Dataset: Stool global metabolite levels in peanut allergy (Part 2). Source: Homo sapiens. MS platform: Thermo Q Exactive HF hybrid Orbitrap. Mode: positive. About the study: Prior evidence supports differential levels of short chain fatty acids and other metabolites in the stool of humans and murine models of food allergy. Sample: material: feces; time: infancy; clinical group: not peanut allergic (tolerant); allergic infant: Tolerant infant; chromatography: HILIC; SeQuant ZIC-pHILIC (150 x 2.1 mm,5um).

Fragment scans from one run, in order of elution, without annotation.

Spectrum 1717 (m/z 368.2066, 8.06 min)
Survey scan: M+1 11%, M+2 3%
| m/z | rel. int. |
|---|---|
| 132.102 | 100 |
| 86.097 | 44 |
| 69.071 | 7 |

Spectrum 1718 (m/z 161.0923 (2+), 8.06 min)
| m/z | rel. int. |
|---|---|
| 161.091 | 56 |
| 153.603 | 8 |
| 115.095 | 10 |
| 115.087 | 20 |
| 113.071 | 7 |
| 103.779 | 6 |
| 100.076 | 76 |
| 98.854 | 6 |
| 90.056 | 100 |
| 89.793 | 6 |
| 85.667 | 6 |
| 85.564 | 8 |
| 78.521 | 7 |
| 78.476 | 6 |
| 78.468 | 6 |
| 78.462 | 8 |
| 78.381 | 6 |
| 77.943 | 9 |
| 75.173 | 9 |
| 72.081 | 7 |
| 72.052 | 6 |
| 70.066 | 22 |

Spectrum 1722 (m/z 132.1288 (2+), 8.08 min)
| m/z | rel. int. |
|---|---|
| 86.097 | 100 |
| 69.071 | 13 |

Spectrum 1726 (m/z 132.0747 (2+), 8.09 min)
| m/z | rel. int. |
|---|---|
| 86.097 | 100 |
| 69.071 | 12 |

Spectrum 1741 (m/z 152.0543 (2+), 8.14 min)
| m/z | rel. int. |
|---|---|
| 152.056 | 45 |
| 135.028 | 74 |
| 134.060 | 6 |
| 110.035 | 3 |
| 106.049 | 100 |
| 104.060 | 2 |
| 104.053 | 9 |
| 102.055 | 23 |
| 89.023 | 7 |
| 84.045 | 2 |
| 74.061 | 4 |
| 74.024 | 4 |
| 73.066 | 3 |
| 63.007 | 50 |
| 61.012 | 5 |
| 59.050 | 1 |
| 57.054 | 1 |
| 56.050 | 75 |

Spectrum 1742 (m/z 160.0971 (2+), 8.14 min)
| m/z | rel. int. |
|---|---|
| 160.097 | 76 |
| 142.086 | 4 |
| 114.092 | 100 |
| 114.055 | 2 |
| 100.076 | 3 |
| 96.081 | 3 |
| 71.069 | 3 |
| 70.066 | 18 |

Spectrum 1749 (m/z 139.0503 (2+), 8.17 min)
| m/z | rel. int. |
|---|---|
| 139.050 | 100 |
| 121.040 | 55 |
| 97.040 | 2 |
| 95.061 | 13 |
| 93.045 | 29 |
| 92.111 | 4 |
| 68.050 | 2 |
| 66.035 | 3 |

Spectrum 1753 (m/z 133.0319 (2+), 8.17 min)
| m/z | rel. int. |
|---|---|
| 133.032 | 68 |
| 105.037 | 6 |
| 105.001 | 4 |
| 91.022 | 3 |
| 87.100 | 60 |
| 87.027 | 100 |
| 86.097 | 13 |
| 85.029 | 14 |
| 85.011 | 7 |
| 77.006 | 3 |
| 75.027 | 3 |
| 74.991 | 4 |
| 72.004 | 3 |
| 70.074 | 7 |
| 69.071 | 2 |
| 61.011 | 61 |
| 59.967 | 1 |
| 58.996 | 9 |
| 57.034 | 5 |
| 53.039 | 3 |

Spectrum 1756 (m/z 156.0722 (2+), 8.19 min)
| m/z | rel. int. |
|---|---|
| 156.072 | 24 |
| 138.049 | 70 |
| 109.064 | 100 |
| 107.066 | 22 |
| 91.040 | 7 |
| 89.056 | 2 |
| 89.043 | 2 |
| 78.068 | 7 |
| 77.028 | 6 |
| 63.018 | 50 |
| 60.057 | 81 |

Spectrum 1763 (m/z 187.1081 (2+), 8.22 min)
| m/z | rel. int. |
|---|---|
| 187.108 | 92 |
| 169.097 | 7 |
| 151.087 | 1 |
| 142.050 | 4 |
| 123.092 | 1 |
| 116.071 | 100 |
| 113.000 | 13 |
| 109.077 | 5 |
| 103.956 | 1 |
| 95.061 | 4 |
| 85.915 | 1 |
| 85.856 | 1 |
| 85.849 | 1 |
| 82.130 | 1 |
| 78.439 | 1 |
| 70.066 | 35 |
| 68.050 | 2 |

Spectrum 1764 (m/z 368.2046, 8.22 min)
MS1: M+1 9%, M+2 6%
| m/z | rel. int. |
|---|---|
| 132.102 | 100 |
| 86.097 | 56 |
| 69.071 | 8 |

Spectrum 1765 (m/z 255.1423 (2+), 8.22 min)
| m/z | rel. int. |
|---|---|
| 255.142 | 100 |
| 238.118 | 20 |
| 237.134 | 8 |
| 237.098 | 8 |
| 220.105 | 49 |
| 218.532 | 6 |
| 192.112 | 32 |
| 184.476 | 5 |
| 140.082 | 19 |
| 116.071 | 6 |
| 110.072 | 6 |
| 96.222 | 7 |
| 93.125 | 5 |
| 84.908 | 6 |
| 84.868 | 6 |
| 83.061 | 7 |
| 81.137 | 7 |
| 77.939 | 9 |
| 77.675 | 6 |
| 77.587 | 5 |
| 70.066 | 47 |
| 58.933 | 6 |

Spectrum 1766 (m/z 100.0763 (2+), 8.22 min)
| m/z | rel. int. |
|---|---|
| 107.873 | 1 |
| 100.076 | 100 |
| 97.748 | 1 |
| 93.181 | 1 |
| 88.899 | 1 |
| 86.360 | 1 |
| 85.013 | 1 |
| 84.989 | 1 |
| 84.984 | 1 |
| 84.905 | 1 |
| 83.086 | 1 |
| 82.066 | 4 |
| 81.271 | 1 |
| 81.248 | 1 |
| 77.775 | 1 |
| 77.738 | 1 |
| 77.680 | 1 |
| 74.500 | 1 |
| 72.082 | 1 |
| 56.050 | 11 |
| 55.055 | 1 |
| 54.124 | 1 |

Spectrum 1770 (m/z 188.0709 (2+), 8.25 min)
| m/z | rel. int. |
|---|---|
| 188.071 | 71 |
| 170.081 | 2 |
| 170.060 | 7 |
| 146.060 | 100 |
| 144.081 | 18 |
| 143.073 | 14 |
| 142.065 | 5 |
| 118.065 | 43 |
| 117.071 | 3 |
| 117.058 | 5 |
| 115.055 | 11 |
| 91.055 | 12 |

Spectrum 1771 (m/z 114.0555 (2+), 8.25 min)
| m/z | rel. int. |
|---|---|
| 121.788 | 1 |
| 114.055 | 100 |
| 108.338 | 1 |
| 96.081 | 1 |
| 86.366 | 1 |
| 86.061 | 7 |
| 85.259 | 1 |
| 85.226 | 1 |
| 85.161 | 1 |
| 81.508 | 1 |
| 81.351 | 1 |
| 81.317 | 1 |
| 79.055 | 4 |
| 77.998 | 1 |
| 77.975 | 1 |
| 77.878 | 1 |
| 77.846 | 1 |
| 77.774 | 1 |
| 74.574 | 1 |
| 70.066 | 4 |
| 69.071 | 3 |
| 68.050 | 32 |

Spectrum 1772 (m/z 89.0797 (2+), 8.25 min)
| m/z | rel. int. |
|---|---|
| 93.833 | 1 |
| 89.080 | 100 |
| 86.362 | 1 |
| 85.685 | 1 |
| 85.678 | 1 |
| 85.579 | 1 |
| 85.528 | 1 |
| 85.501 | 1 |
| 81.816 | 1 |
| 81.742 | 1 |
| 78.295 | 1 |
| 78.250 | 1 |
| 77.942 | 1 |
| 75.002 | 1 |
| 74.960 | 1 |
| 74.938 | 1 |
| 72.082 | 30 |
| 72.045 | 1 |
| 71.908 | 1 |
| 71.853 | 1 |
| 71.848 | 1 |
| 71.069 | 27 |

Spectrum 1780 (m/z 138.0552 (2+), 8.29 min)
| m/z | rel. int. |
|---|---|
| 138.055 | 100 |
| 110.061 | 7 |
| 96.045 | 2 |
| 94.066 | 12 |
| 93.058 | 1 |
| 92.050 | 5 |
| 91.040 | 5 |
| 89.042 | 1 |
| 78.034 | 1 |
| 67.055 | 1 |
| 65.039 | 1 |
| 63.018 | 3 |

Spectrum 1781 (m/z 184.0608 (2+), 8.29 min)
| m/z | rel. int. |
|---|---|
| 184.060 | 100 |
| 166.050 | 9 |
| 156.077 | 1 |
| 140.034 | 98 |
| 137.048 | 4 |
| 122.024 | 1 |
| 112.040 | 68 |
| 110.072 | 3 |
| 107.873 | 1 |
| 94.029 | 3 |
| 84.860 | 1 |
| 81.158 | 1 |
| 74.366 | 1 |

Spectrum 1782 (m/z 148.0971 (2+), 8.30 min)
| m/z | rel. int. |
|---|---|
| 159.077 | 7 |
| 148.097 | 78 |
| 130.086 | 72 |
| 120.012 | 47 |
| 106.050 | 11 |
| 102.092 | 39 |
| 84.733 | 10 |
| 84.705 | 7 |
| 84.081 | 100 |
| 77.721 | 7 |
| 77.576 | 7 |
| 77.506 | 7 |
| 77.467 | 7 |
| 76.040 | 24 |
| 74.244 | 7 |
| 74.007 | 54 |
| 73.066 | 25 |
| 70.699 | 8 |
| 60.045 | 13 |
| 56.050 | 24 |
| 55.055 | 24 |
| 53.412 | 7 |

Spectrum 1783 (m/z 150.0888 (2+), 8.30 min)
| m/z | rel. int. |
|---|---|
| 133.032 | 67 |
| 104.053 | 100 |
| 102.055 | 24 |
| 87.027 | 7 |
| 85.029 | 2 |
| 84.045 | 3 |
| 78.398 | 1 |
| 74.061 | 5 |
| 74.024 | 5 |
| 61.011 | 45 |
| 56.050 | 68 |

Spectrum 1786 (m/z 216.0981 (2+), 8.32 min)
| m/z | rel. int. |
|---|---|
| 216.101 | 3 |
| 199.071 | 100 |
| 198.112 | 7 |
| 181.061 | 2 |
| 171.077 | 13 |
| 170.118 | 4 |
| 169.061 | 2 |
| 154.051 | 3 |
| 153.066 | 2 |
| 126.055 | 15 |
| 116.071 | 28 |
| 113.035 | 2 |
| 111.056 | 5 |
| 101.060 | 19 |
| 98.061 | 6 |
| 84.045 | 17 |
| 83.050 | 4 |
| 70.066 | 32 |
| 60.045 | 13 |
| 59.050 | 4 |
| 55.055 | 15 |

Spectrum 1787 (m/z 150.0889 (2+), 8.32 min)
| m/z | rel. int. |
|---|---|
| 133.032 | 68 |
| 104.053 | 100 |
| 102.055 | 22 |
| 87.027 | 7 |
| 85.029 | 1 |
| 84.045 | 2 |
| 74.061 | 5 |
| 74.024 | 6 |
| 61.011 | 51 |
| 56.050 | 74 |

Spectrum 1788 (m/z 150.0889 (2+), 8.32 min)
| m/z | rel. int. |
|---|---|
| 141.084 | 1 |
| 133.032 | 71 |
| 104.053 | 100 |
| 102.055 | 22 |
| 87.027 | 9 |
| 85.029 | 2 |
| 84.045 | 3 |
| 74.061 | 5 |
| 74.024 | 6 |
| 61.012 | 54 |
| 56.050 | 76 |

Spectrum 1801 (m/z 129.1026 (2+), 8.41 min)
| m/z | rel. int. |
|---|---|
| 129.102 | 29 |
| 107.880 | 1 |
| 84.081 | 100 |
| 79.085 | 1 |
| 75.845 | 1 |
| 67.055 | 1 |
| 56.050 | 5 |

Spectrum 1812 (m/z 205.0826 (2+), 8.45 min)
| m/z | rel. int. |
|---|---|
| 205.081 | 14 |
| 188.071 | 100 |
| 187.078 | 1 |
| 170.060 | 2 |
| 162.077 | 1 |
| 159.092 | 5 |
| 146.060 | 26 |
| 144.081 | 6 |
| 144.066 | 3 |
| 143.073 | 5 |
| 142.065 | 3 |
| 139.058 | 2 |
| 132.081 | 5 |
| 130.065 | 3 |
| 118.065 | 24 |
| 117.070 | 1 |
| 117.058 | 3 |
| 115.055 | 4 |
| 91.055 | 4 |
| 85.040 | 1 |
| 85.029 | 2 |
| 84.045 | 1 |

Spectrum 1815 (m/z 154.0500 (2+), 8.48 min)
| m/z | rel. int. |
|---|---|
| 154.050 | 100 |
| 136.039 | 3 |
| 126.092 | 1 |
| 126.056 | 1 |
| 113.000 | 1 |
| 110.060 | 2 |
| 109.053 | 14 |
| 108.045 | 3 |
| 96.045 | 5 |
| 81.058 | 1 |
| 81.034 | 1 |
| 80.050 | 4 |
| 53.039 | 1 |

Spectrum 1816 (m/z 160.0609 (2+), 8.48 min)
| m/z | rel. int. |
|---|---|
| 160.061 | 27 |
| 142.087 | 17 |
| 142.050 | 9 |
| 125.060 | 8 |
| 124.040 | 2 |
| 116.035 | 4 |
| 114.092 | 100 |
| 114.055 | 28 |
| 112.040 | 2 |
| 100.076 | 3 |
| 97.029 | 6 |
| 96.081 | 20 |
| 96.045 | 6 |
| 88.040 | 7 |
| 86.061 | 4 |
| 84.045 | 2 |
| 79.055 | 2 |
| 70.066 | 16 |
| 69.071 | 5 |
| 69.034 | 5 |
| 68.050 | 13 |
| 55.055 | 2 |

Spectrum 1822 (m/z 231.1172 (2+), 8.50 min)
| m/z | rel. int. |
|---|---|
| 231.117 | 100 |
| 213.106 | 2 |
| 213.086 | 2 |
| 185.111 | 7 |
| 169.061 | 1 |
| 160.080 | 1 |
| 107.879 | 1 |
| 107.061 | 1 |
| 96.225 | 1 |
| 94.314 | 1 |
| 90.055 | 1 |
| 85.969 | 1 |
| 85.909 | 1 |
| 84.081 | 2 |
| 78.655 | 1 |
| 78.608 | 1 |
| 75.299 | 1 |
| 75.249 | 1 |
| 72.081 | 2 |
| 71.069 | 6 |
| 71.050 | 1 |
| 70.066 | 11 |

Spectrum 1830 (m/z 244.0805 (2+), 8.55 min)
| m/z | rel. int. |
|---|---|
| 244.079 | 100 |
| 227.103 | 7 |
| 226.117 | 8 |
| 226.071 | 64 |
| 208.061 | 4 |
| 198.125 | 3 |
| 181.097 | 2 |
| 180.066 | 18 |
| 152.070 | 3 |
| 142.050 | 6 |
| 130.050 | 70 |
| 112.051 | 56 |
| 97.029 | 40 |
| 95.025 | 3 |
| 89.592 | 3 |
| 86.364 | 2 |
| 85.602 | 3 |
| 85.596 | 3 |
| 84.081 | 10 |
| 84.045 | 27 |
| 70.066 | 11 |
| 68.050 | 3 |

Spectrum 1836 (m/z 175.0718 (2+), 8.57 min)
| m/z | rel. int. |
|---|---|
| 175.070 | 31 |
| 158.045 | 29 |
| 157.060 | 4 |
| 133.061 | 17 |
| 132.630 | 3 |
| 130.050 | 66 |
| 129.066 | 56 |
| 118.087 | 3 |
| 116.035 | 4 |
| 114.056 | 4 |
| 102.055 | 4 |
| 96.225 | 3 |
| 88.040 | 28 |
| 87.056 | 20 |
| 84.045 | 29 |
| 77.941 | 5 |
| 74.024 | 3 |
| 72.082 | 3 |
| 70.066 | 3 |
| 70.029 | 9 |
| 60.045 | 100 |
| 56.050 | 27 |

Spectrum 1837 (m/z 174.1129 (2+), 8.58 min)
| m/z | rel. int. |
|---|---|
| 174.112 | 100 |
| 156.101 | 2 |
| 156.065 | 3 |
| 132.066 | 3 |
| 128.107 | 9 |
| 128.071 | 11 |
| 121.774 | 1 |
| 114.092 | 1 |
| 114.055 | 2 |
| 110.097 | 3 |
| 97.029 | 1 |
| 96.215 | 1 |
| 93.070 | 4 |
| 86.061 | 4 |
| 85.112 | 1 |
| 84.081 | 11 |
| 82.066 | 2 |
| 81.371 | 1 |
| 77.870 | 1 |
| 77.816 | 1 |
| 68.050 | 1 |
| 67.055 | 2 |

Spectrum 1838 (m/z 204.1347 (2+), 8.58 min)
| m/z | rel. int. |
|---|---|
| 204.135 | 98 |
| 186.076 | 32 |
| 168.066 | 22 |
| 158.129 | 10 |
| 158.081 | 6 |
| 144.066 | 34 |
| 138.055 | 100 |
| 134.081 | 9 |
| 126.055 | 40 |
| 98.061 | 11 |
| 97.029 | 5 |
| 96.045 | 20 |
| 84.045 | 21 |
| 81.034 | 4 |
| 71.061 | 9 |
| 71.050 | 12 |
| 70.066 | 8 |
| 69.034 | 5 |
| 68.050 | 4 |
| 60.045 | 5 |
| 57.046 | 4 |
| 56.050 | 4 |

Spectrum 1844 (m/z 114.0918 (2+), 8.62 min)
| m/z | rel. int. |
|---|---|
| 114.092 | 100 |
| 109.513 | 1 |
| 96.081 | 4 |
| 90.085 | 1 |
| 86.097 | 1 |
| 86.061 | 1 |
| 79.055 | 4 |
| 78.718 | 1 |
| 78.647 | 1 |
| 77.945 | 1 |
| 75.379 | 1 |
| 75.341 | 1 |
| 75.337 | 1 |
| 72.271 | 1 |
| 72.232 | 1 |
| 71.074 | 1 |
| 71.050 | 6 |
| 69.071 | 3 |
| 69.034 | 17 |
| 68.050 | 3 |
| 58.066 | 3 |
| 54.128 | 1 |

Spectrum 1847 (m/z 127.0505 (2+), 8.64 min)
| m/z | rel. int. |
|---|---|
| 127.050 | 31 |
| 99.056 | 2 |
| 81.045 | 100 |
| 54.035 | 1 |

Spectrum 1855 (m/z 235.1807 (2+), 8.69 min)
| m/z | rel. int. |
|---|---|
| 235.181 | 49 |
| 110.071 | 3 |
| 86.097 | 100 |
| 70.066 | 1 |
| 58.066 | 6 |

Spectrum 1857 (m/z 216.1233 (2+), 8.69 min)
| m/z | rel. int. |
|---|---|
| 216.123 | 100 |
| 199.071 | 49 |
| 198.112 | 4 |
| 171.077 | 7 |
| 170.117 | 2 |
| 170.092 | 6 |
| 126.055 | 7 |
| 116.071 | 37 |
| 111.056 | 2 |
| 101.060 | 20 |
| 98.061 | 3 |
| 96.224 | 2 |
| 86.363 | 2 |
| 84.854 | 2 |
| 84.045 | 7 |
| 83.050 | 2 |
| 81.158 | 2 |
| 77.563 | 2 |
| 74.061 | 3 |
| 70.066 | 31 |
| 60.045 | 4 |
| 55.055 | 18 |

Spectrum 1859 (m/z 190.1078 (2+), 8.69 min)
| m/z | rel. int. |
|---|---|
| 190.107 | 100 |
| 184.480 | 2 |
| 173.056 | 5 |
| 172.097 | 9 |
| 154.086 | 3 |
| 153.443 | 2 |
| 144.102 | 33 |
| 131.054 | 5 |
| 131.045 | 27 |
| 130.050 | 9 |
| 126.092 | 3 |
| 116.071 | 6 |
| 101.071 | 11 |
| 101.060 | 25 |
| 90.056 | 18 |
| 85.040 | 11 |
| 78.468 | 2 |
| 78.441 | 2 |
| 70.066 | 9 |
| 60.082 | 2 |
| 59.061 | 3 |
| 55.055 | 11 |

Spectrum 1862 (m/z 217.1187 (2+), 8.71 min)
| m/z | rel. int. |
|---|---|
| 217.119 | 88 |
| 200.075 | 3 |
| 199.108 | 11 |
| 145.061 | 13 |
| 121.783 | 3 |
| 116.071 | 100 |
| 101.060 | 7 |
| 98.985 | 29 |
| 89.244 | 2 |
| 88.961 | 2 |
| 86.360 | 2 |
| 85.426 | 3 |
| 78.154 | 3 |
| 78.142 | 3 |
| 78.054 | 3 |
| 74.865 | 3 |
| 74.838 | 2 |
| 74.061 | 31 |
| 71.050 | 10 |
| 70.066 | 74 |
| 57.034 | 13 |
| 56.050 | 7 |

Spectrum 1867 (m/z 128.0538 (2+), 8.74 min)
| m/z | rel. int. |
|---|---|
| 128.054 | 38 |
| 107.879 | 1 |
| 100.076 | 3 |
| 100.060 | 1 |
| 96.224 | 1 |
| 89.929 | 1 |
| 85.933 | 1 |
| 83.061 | 2 |
| 82.154 | 1 |
| 82.139 | 1 |
| 82.082 | 1 |
| 82.049 | 100 |
| 82.043 | 17 |
| 81.046 | 28 |
| 78.619 | 2 |
| 78.591 | 1 |
| 75.307 | 1 |
| 75.248 | 1 |
| 72.145 | 1 |
| 70.696 | 1 |
| 55.055 | 2 |
| 54.126 | 1 |

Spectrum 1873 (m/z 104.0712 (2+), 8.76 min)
| m/z | rel. int. |
|---|---|
| 107.878 | 2 |
| 104.071 | 27 |
| 96.229 | 1 |
| 87.045 | 2 |
| 86.364 | 2 |
| 86.061 | 7 |
| 85.146 | 1 |
| 81.583 | 1 |
| 78.179 | 1 |
| 78.127 | 1 |
| 77.942 | 1 |
| 77.872 | 1 |
| 68.570 | 1 |
| 66.133 | 1 |
| 64.416 | 1 |
| 61.012 | 3 |
| 58.935 | 2 |
| 58.525 | 1 |
| 58.066 | 100 |
| 56.050 | 1 |
| 54.128 | 1 |

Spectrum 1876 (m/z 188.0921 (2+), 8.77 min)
| m/z | rel. int. |
|---|---|
| 188.092 | 97 |
| 170.081 | 42 |
| 153.503 | 4 |
| 152.071 | 15 |
| 146.060 | 23 |
| 144.081 | 3 |
| 142.086 | 78 |
| 141.054 | 4 |
| 128.071 | 100 |
| 124.076 | 5 |
| 118.066 | 10 |
| 117.074 | 16 |
| 116.071 | 11 |
| 115.063 | 12 |
| 100.076 | 21 |
| 97.053 | 4 |
| 96.081 | 12 |
| 82.066 | 25 |
| 81.034 | 5 |
| 71.069 | 12 |
| 70.066 | 25 |
| 69.071 | 5 |

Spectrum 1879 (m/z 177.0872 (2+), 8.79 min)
| m/z | rel. int. |
|---|---|
| 177.087 | 12 |
| 160.061 | 25 |
| 149.096 | 1 |
| 134.081 | 18 |
| 131.081 | 44 |
| 117.070 | 7 |
| 117.055 | 7 |
| 116.071 | 1 |
| 114.055 | 16 |
| 113.080 | 1 |
| 99.045 | 4 |
| 98.060 | 1 |
| 91.055 | 4 |
| 88.076 | 12 |
| 85.330 | 1 |
| 81.484 | 1 |
| 79.055 | 1 |
| 78.103 | 1 |
| 71.050 | 100 |
| 70.066 | 58 |

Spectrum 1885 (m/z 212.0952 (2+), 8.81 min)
| m/z | rel. int. |
|---|---|
| 212.095 | 100 |
| 168.069 | 1 |
| 123.011 | 3 |
| 90.092 | 3 |
| 88.076 | 1 |
| 72.082 | 4 |
| 70.066 | 1 |
| 59.050 | 1 |
| 58.066 | 5 |

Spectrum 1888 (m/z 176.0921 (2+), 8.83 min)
| m/z | rel. int. |
|---|---|
| 176.092 | 100 |
| 159.048 | 10 |
| 158.081 | 36 |
| 140.071 | 2 |
| 131.053 | 3 |
| 131.033 | 2 |
| 130.087 | 66 |
| 121.046 | 2 |
| 116.070 | 2 |
| 114.056 | 3 |
| 112.076 | 47 |
| 108.971 | 2 |
| 96.218 | 3 |
| 88.040 | 2 |
| 85.601 | 2 |
| 84.081 | 11 |
| 84.045 | 26 |
| 81.835 | 3 |
| 81.828 | 2 |
| 78.175 | 2 |
| 75.020 | 2 |
| 56.050 | 3 |

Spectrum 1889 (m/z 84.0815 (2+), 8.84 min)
| m/z | rel. int. |
|---|---|
| 102.971 | 1 |
| 98.121 | 1 |
| 96.221 | 1 |
| 93.556 | 1 |
| 93.521 | 1 |
| 93.350 | 1 |
| 89.062 | 1 |
| 86.359 | 1 |
| 84.081 | 100 |
| 81.494 | 1 |
| 81.371 | 1 |
| 81.325 | 1 |
| 77.990 | 1 |
| 77.945 | 1 |
| 77.905 | 1 |
| 71.479 | 1 |
| 67.055 | 1 |
| 64.414 | 1 |
| 58.933 | 1 |
| 56.050 | 13 |
| 55.587 | 1 |
| 55.055 | 2 |

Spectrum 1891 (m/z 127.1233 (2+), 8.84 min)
| m/z | rel. int. |
|---|---|
| 84.081 | 8 |
| 81.045 | 100 |
| 54.035 | 1 |

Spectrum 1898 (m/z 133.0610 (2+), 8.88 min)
| m/z | rel. int. |
|---|---|
| 133.061 | 10 |
| 115.095 | 65 |
| 90.493 | 7 |
| 90.056 | 61 |
| 88.048 | 100 |
| 87.100 | 37 |
| 87.045 | 67 |
| 87.027 | 27 |
| 86.444 | 9 |
| 86.358 | 10 |
| 85.085 | 7 |
| 82.644 | 9 |
| 79.076 | 8 |
| 79.038 | 8 |
| 77.939 | 8 |
| 75.762 | 10 |
| 75.746 | 8 |
| 75.728 | 8 |
| 72.637 | 9 |
| 72.570 | 7 |
| 70.694 | 7 |
| 61.012 | 10 |

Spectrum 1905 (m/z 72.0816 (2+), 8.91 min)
| m/z | rel. int. |
|---|---|
| 72.082 | 100 |
| 57.058 | 26 |
| 56.050 | 5 |
| 55.055 | 88 |
| 53.039 | 3 |

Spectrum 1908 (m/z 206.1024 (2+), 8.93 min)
| m/z | rel. int. |
|---|---|
| 206.102 | 100 |
| 188.092 | 23 |
| 178.050 | 1 |
| 170.081 | 59 |
| 160.097 | 51 |
| 146.082 | 2 |
| 142.086 | 27 |
| 132.044 | 1 |
| 128.070 | 1 |
| 124.076 | 11 |
| 102.055 | 3 |
| 96.081 | 29 |
| 88.040 | 1 |
| 85.029 | 5 |
| 84.045 | 35 |
| 78.296 | 1 |
| 76.076 | 1 |
| 69.071 | 3 |
| 68.050 | 8 |
| 58.066 | 6 |
| 56.050 | 14 |
| 55.055 | 1 |

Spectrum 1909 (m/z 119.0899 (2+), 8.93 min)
| m/z | rel. int. |
|---|---|
| 119.090 | 3 |
| 77.824 | 1 |
| 77.778 | 1 |
| 73.085 | 100 |
| 72.082 | 26 |
| 56.058 | 16 |
| 55.055 | 5 |

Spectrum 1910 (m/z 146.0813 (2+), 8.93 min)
| m/z | rel. int. |
|---|---|
| 146.081 | 100 |
| 128.071 | 3 |
| 100.076 | 97 |
| 86.061 | 1 |
| 84.914 | 1 |
| 84.045 | 2 |
| 82.066 | 42 |
| 81.183 | 1 |
| 77.688 | 1 |
| 77.629 | 1 |

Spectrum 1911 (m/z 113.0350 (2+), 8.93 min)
| m/z | rel. int. |
|---|---|
| 113.035 | 100 |
| 95.025 | 35 |
| 68.014 | 2 |

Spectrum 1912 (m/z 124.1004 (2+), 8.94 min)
| m/z | rel. int. |
|---|---|
| 131.679 | 1 |
| 124.101 | 4 |
| 107.871 | 1 |
| 103.570 | 1 |
| 96.218 | 1 |
| 85.691 | 1 |
| 85.576 | 1 |
| 85.562 | 1 |
| 81.948 | 1 |
| 81.808 | 1 |
| 81.802 | 1 |
| 78.421 | 2 |
| 78.383 | 1 |
| 78.311 | 1 |
| 78.296 | 1 |
| 78.290 | 1 |
| 78.285 | 1 |
| 78.270 | 1 |
| 77.936 | 2 |
| 77.092 | 100 |
| 74.989 | 1 |
| 59.068 | 18 |

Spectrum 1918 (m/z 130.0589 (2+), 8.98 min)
| m/z | rel. int. |
|---|---|
| 84.081 | 100 |
| 56.050 | 4 |

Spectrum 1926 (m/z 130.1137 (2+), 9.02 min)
| m/z | rel. int. |
|---|---|
| 84.081 | 100 |
| 56.050 | 4 |

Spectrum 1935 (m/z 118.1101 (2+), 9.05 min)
| m/z | rel. int. |
|---|---|
| 72.082 | 100 |
| 57.058 | 1 |
| 55.055 | 15 |

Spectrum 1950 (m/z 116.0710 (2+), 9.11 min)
| m/z | rel. int. |
|---|---|
| 116.071 | 27 |
| 70.066 | 100 |

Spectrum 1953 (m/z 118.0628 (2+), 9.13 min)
| m/z | rel. int. |
|---|---|
| 72.082 | 100 |
| 57.058 | 1 |
| 55.055 | 16 |

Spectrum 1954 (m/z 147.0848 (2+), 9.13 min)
| m/z | rel. int. |
|---|---|
| 147.085 | 100 |
| 132.592 | 1 |
| 129.075 | 2 |
| 123.965 | 4 |
| 107.870 | 1 |
| 103.314 | 1 |
| 102.064 | 1 |
| 101.080 | 76 |
| 100.076 | 15 |
| 93.631 | 1 |
| 86.353 | 1 |
| 85.311 | 1 |
| 85.264 | 1 |
| 84.339 | 1 |
| 84.081 | 2 |
| 83.069 | 40 |
| 82.066 | 10 |
| 81.555 | 1 |
| 78.005 | 1 |
| 74.627 | 1 |
| 55.055 | 2 |
| 54.122 | 1 |

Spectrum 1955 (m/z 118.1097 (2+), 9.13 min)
| m/z | rel. int. |
|---|---|
| 72.082 | 100 |
| 57.058 | 1 |
| 55.055 | 15 |

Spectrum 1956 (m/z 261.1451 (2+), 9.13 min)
| m/z | rel. int. |
|---|---|
| 243.134 | 73 |
| 225.124 | 5 |
| 197.129 | 61 |
| 188.071 | 8 |
| 170.060 | 3 |
| 148.117 | 1 |
| 148.060 | 24 |
| 147.113 | 2 |
| 144.066 | 7 |
| 142.065 | 1 |
| 132.102 | 32 |
| 131.910 | 2 |
| 130.050 | 1 |
| 129.066 | 4 |
| 102.056 | 7 |
| 86.097 | 100 |
| 85.744 | 1 |
| 85.085 | 2 |
| 84.082 | 4 |
| 84.045 | 47 |
| 69.071 | 6 |
| 56.050 | 9 |

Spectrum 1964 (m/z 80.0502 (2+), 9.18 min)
| m/z | rel. int. |
|---|---|
| 80.050 | 100 |
| 53.039 | 1 |

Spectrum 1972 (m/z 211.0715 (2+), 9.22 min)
| m/z | rel. int. |
|---|---|
| 211.071 | 100 |
| 194.045 | 27 |
| 193.061 | 17 |
| 167.082 | 34 |
| 165.066 | 4 |
| 149.071 | 1 |
| 122.060 | 13 |
| 116.035 | 3 |
| 96.045 | 100 |
| 88.040 | 1 |
| 72.045 | 56 |
| 55.019 | 2 |
